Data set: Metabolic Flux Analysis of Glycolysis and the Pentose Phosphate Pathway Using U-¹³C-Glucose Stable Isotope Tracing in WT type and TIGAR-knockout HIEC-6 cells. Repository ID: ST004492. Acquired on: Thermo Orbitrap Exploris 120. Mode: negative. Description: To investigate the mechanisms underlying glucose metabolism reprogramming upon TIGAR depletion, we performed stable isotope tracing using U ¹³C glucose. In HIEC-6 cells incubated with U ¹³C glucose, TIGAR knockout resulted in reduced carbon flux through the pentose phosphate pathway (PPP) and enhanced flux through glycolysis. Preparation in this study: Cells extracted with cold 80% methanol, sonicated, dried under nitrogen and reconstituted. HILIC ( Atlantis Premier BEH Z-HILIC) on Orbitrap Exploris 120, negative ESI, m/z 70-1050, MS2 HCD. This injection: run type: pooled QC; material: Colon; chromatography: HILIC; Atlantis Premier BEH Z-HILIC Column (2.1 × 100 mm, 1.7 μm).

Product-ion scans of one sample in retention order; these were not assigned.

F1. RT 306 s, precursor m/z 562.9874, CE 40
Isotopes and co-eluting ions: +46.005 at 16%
mass	59.014	141.017	201.072	202.079	203.087	234.977
relative abundance	125	52	469	999	924	99

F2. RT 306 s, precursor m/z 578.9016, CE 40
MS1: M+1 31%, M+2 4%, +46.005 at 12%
mass	59.014	83.932	201.072	202.079	203.087	219.081	343.001	480.926	578.900
relative abundance	40	33	444	969	999	31	32	48	37

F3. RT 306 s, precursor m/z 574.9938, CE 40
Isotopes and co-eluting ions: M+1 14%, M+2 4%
mass	59.014	140.818	141.017	201.026	201.071	201.111	202.079	203.087	246.983	328.984	522.666
relative abundance	131	30	126	41	454	32	999	939	87	83	36

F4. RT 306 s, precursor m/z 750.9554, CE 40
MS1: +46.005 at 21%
mass	133.943	151.954	201.072	202.079	203.087	259.936	341.939	401.984	423.938
relative abundance	35	65	400	916	999	43	88	31	34

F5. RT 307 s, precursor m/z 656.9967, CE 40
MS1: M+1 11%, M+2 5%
mass	59.014	141.017	201.071	202.079	202.980	203.053	203.087	246.982	328.986	410.989
relative abundance	77	94	396	999	35	38	958	83	63	57

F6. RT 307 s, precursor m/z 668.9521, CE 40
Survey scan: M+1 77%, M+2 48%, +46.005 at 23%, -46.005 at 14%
mass	151.953	177.933	201.071	202.079	203.087	259.935	341.940
relative abundance	73	43	356	999	949	34	74

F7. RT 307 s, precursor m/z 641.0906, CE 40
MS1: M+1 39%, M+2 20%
mass	169.035	201.028	201.072	202.079	203.087	607.179
relative abundance	30	40	411	999	998	35

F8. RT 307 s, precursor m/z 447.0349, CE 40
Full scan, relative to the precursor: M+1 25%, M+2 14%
mass	59.014	118.970	200.956	201.026	201.072	202.079	203.087	219.083	282.961	305.941
relative abundance	183	48	48	370	449	960	999	39	31	31

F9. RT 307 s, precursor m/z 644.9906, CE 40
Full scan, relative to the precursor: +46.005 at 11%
mass	59.014	74.095	119.964	141.017	201.072	202.079	203.087	235.974	317.895	547.409	607.151
relative abundance	156	33	31	49	401	999	997	67	35	32	34

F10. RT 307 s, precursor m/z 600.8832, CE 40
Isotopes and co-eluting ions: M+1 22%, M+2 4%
mass	52.433	55.251	160.345	201.072	202.079	203.087
relative abundance	31	34	31	443	999	929

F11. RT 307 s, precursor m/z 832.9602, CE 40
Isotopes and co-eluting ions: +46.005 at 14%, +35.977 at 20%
mass	59.014	141.017	177.930	201.072	202.079	203.087	341.942	756.540	776.488
relative abundance	40	37	38	386	925	999	42	32	32

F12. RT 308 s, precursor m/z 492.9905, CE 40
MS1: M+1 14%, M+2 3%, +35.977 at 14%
mass	54.033	59.014	84.935	141.018	192.121	201.026	201.072	202.056	202.079	203.087	219.082	246.983	269.837	328.985
relative abundance	31	74	33	100	33	49	401	70	999	956	39	77	34	81

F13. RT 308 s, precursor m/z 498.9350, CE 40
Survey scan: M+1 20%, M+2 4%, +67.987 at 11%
mass	78.960	201.072	202.079	202.979	203.087	498.939
relative abundance	35	528	934	38	999	77

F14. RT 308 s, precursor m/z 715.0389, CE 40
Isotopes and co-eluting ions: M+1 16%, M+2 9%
mass	59.014	141.016	201.071	202.079	203.087	222.938
relative abundance	56	46	370	999	960	31

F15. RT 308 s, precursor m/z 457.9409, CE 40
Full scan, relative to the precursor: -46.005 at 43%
mass	81.061	201.071	202.079	203.087	211.929	229.931
relative abundance	32	394	999	884	87	71

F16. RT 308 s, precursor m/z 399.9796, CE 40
mass	59.014	141.017	201.071	202.079	203.087	236.971
relative abundance	130	45	407	999	971	43

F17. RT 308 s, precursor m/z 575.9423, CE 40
mass	59.014	201.071	202.079	203.051	203.087	235.976	439.467
relative abundance	107	441	999	39	974	47	34

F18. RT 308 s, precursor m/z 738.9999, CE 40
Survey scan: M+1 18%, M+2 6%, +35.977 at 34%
mass	51.065	59.014	141.017	173.057	194.005	201.072	202.079	203.051	203.087	246.982	328.985	410.988	525.446	564.021	629.547
relative abundance	30	47	47	34	33	461	931	38	999	66	50	54	32	39	33

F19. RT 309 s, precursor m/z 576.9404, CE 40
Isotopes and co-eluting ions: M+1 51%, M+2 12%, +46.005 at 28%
mass	59.014	80.982	201.071	202.079	202.103	202.978	203.087	235.975	565.162
relative abundance	53	32	489	998	57	38	999	69	30

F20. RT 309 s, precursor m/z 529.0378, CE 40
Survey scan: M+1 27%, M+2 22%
mass	59.014	201.027	201.072	202.079	203.087	219.083	283.030	339.725	449.064
relative abundance	66	123	442	915	999	54	43	30	33

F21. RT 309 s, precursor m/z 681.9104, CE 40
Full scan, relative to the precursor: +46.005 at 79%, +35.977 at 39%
mass	89.866	104.092	129.956	201.072	202.079	203.087	327.915	527.445	662.942
relative abundance	34	37	31	471	897	999	33	31	35

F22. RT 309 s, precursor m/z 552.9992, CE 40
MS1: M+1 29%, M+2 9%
mass	117.005	121.956	133.822	199.008	201.072	202.079	203.052	203.087	293.292	306.990
relative abundance	98	35	35	48	404	978	35	999	35	38

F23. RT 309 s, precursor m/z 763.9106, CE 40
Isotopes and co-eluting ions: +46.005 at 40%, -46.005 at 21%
mass	201.028	201.071	201.094	202.079	203.087	622.492
relative abundance	32	429	45	836	999	30

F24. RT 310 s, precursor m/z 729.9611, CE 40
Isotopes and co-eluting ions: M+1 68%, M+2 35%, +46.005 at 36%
mass	70.058	201.028	201.071	202.079	203.050	203.087
relative abundance	35	30	422	855	49	999

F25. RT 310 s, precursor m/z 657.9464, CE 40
mass	59.014	201.071	202.079	203.087	303.876	374.887	443.730
relative abundance	71	457	999	965	32	31	33

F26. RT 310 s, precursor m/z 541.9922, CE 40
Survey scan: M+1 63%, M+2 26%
mass	59.014	201.024	201.071	202.079	202.103	203.087
relative abundance	62	78	476	999	56	991

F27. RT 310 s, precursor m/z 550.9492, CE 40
mass	59.014	137.103	141.017	201.071	202.079	203.051	203.087	304.942	410.792
relative abundance	115	33	152	479	999	43	960	46	35

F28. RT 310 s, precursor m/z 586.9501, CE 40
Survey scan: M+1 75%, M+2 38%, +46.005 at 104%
mass	132.944	176.935	201.071	202.025	202.079	203.051	203.087
relative abundance	33	35	438	31	939	33	999

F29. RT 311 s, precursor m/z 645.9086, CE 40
mass	59.014	141.017	153.888	201.072	202.079	203.053	203.061	203.087	235.974	481.896
relative abundance	80	36	31	465	999	34	42	970	66	30

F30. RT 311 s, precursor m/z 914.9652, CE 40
mass	59.014	201.072	202.027	202.079	203.087	229.837
relative abundance	34	447	31	999	956	32

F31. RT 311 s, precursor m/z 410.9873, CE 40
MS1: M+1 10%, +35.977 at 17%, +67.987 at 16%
mass	59.014	141.017	201.072	202.079	203.087	246.982	328.985
relative abundance	186	106	383	971	999	177	33

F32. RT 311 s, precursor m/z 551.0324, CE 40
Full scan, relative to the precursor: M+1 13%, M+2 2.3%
mass	59.014	116.973	141.017	201.026	201.071	202.079	202.103	203.087	304.942
relative abundance	144	36	159	30	408	888	58	999	38

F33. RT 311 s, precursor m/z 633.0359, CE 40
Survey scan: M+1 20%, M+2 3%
mass	59.014	141.017	201.071	202.079	202.103	203.087	223.020
relative abundance	116	124	425	911	46	999	35

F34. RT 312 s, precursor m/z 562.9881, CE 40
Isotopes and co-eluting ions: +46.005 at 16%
mass	59.014	141.017	201.026	201.072	202.079	203.087	235.975
relative abundance	146	58	41	507	899	999	114

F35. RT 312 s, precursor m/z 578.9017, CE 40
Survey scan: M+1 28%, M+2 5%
mass	78.959	201.026	201.072	202.079	203.051	203.087	313.819	480.922	578.904
relative abundance	47	35	518	999	55	941	43	54	67

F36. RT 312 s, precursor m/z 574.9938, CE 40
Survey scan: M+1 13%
mass	59.014	111.037	141.018	201.072	202.079	203.052	203.061	203.087	246.982	328.985
relative abundance	96	31	84	480	999	44	44	981	58	70

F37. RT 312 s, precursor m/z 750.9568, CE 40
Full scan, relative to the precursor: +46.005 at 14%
mass	75.882	151.953	201.031	201.071	202.079	203.087	341.939
relative abundance	31	47	34	402	901	999	52

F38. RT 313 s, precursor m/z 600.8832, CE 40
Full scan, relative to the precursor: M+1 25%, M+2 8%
mass	201.071	202.079	203.087	219.083
relative abundance	405	949	999	35

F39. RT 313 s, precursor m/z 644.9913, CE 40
mass	59.014	141.017	153.199	201.071	202.079	203.052	203.087
relative abundance	47	37	32	458	890	30	999

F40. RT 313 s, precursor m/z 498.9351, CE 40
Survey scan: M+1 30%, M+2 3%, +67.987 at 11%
mass	78.960	201.072	202.054	202.079	203.087	498.935
relative abundance	38	434	34	917	999	68

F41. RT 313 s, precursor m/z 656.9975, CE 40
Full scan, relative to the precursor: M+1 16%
mass	59.014	141.017	201.071	202.079	203.087	246.982	328.985
relative abundance	36	47	471	968	999	54	46

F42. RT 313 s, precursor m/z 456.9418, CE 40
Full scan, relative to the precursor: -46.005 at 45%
mass	59.014	100.934	201.026	201.072	202.079	203.087	211.928	229.931
relative abundance	34	37	35	453	999	941	89	32

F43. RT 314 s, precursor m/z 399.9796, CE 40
mass	59.014	141.018	201.071	202.056	202.079	203.087	235.973
relative abundance	310	34	475	57	908	999	160

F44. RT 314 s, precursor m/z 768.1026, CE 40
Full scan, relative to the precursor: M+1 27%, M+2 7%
mass	78.959	201.071	202.079	203.087	573.028
relative abundance	71	414	913	999	44

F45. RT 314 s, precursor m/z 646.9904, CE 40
mass	201.071	202.079	203.053	203.087	293.964	457.972	607.082
relative abundance	479	927	33	999	56	45	37

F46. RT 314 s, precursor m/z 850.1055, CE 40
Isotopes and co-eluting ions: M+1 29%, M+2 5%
mass	59.014	201.071	202.079	203.087	219.082	599.563	628.154
relative abundance	39	384	999	925	31	31	32

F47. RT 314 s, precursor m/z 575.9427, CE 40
mass	59.014	201.071	202.079	203.087	204.829	235.972
relative abundance	62	504	915	999	32	34

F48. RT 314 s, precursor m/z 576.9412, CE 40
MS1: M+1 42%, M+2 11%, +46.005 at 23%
mass	59.014	201.028	201.072	202.079	203.087	235.973
relative abundance	76	35	430	929	999	49

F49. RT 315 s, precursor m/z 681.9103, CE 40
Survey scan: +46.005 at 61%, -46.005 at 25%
mass	201.025	201.072	202.079	203.087
relative abundance	49	433	984	999

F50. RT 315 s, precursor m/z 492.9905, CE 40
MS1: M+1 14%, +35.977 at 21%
mass	59.014	201.071	202.079	202.103	203.087	246.982	328.987
relative abundance	71	454	999	50	990	65	40

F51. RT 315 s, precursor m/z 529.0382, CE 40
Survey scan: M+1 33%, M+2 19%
mass	59.014	201.027	201.072	202.079	203.087
relative abundance	85	99	557	905	999
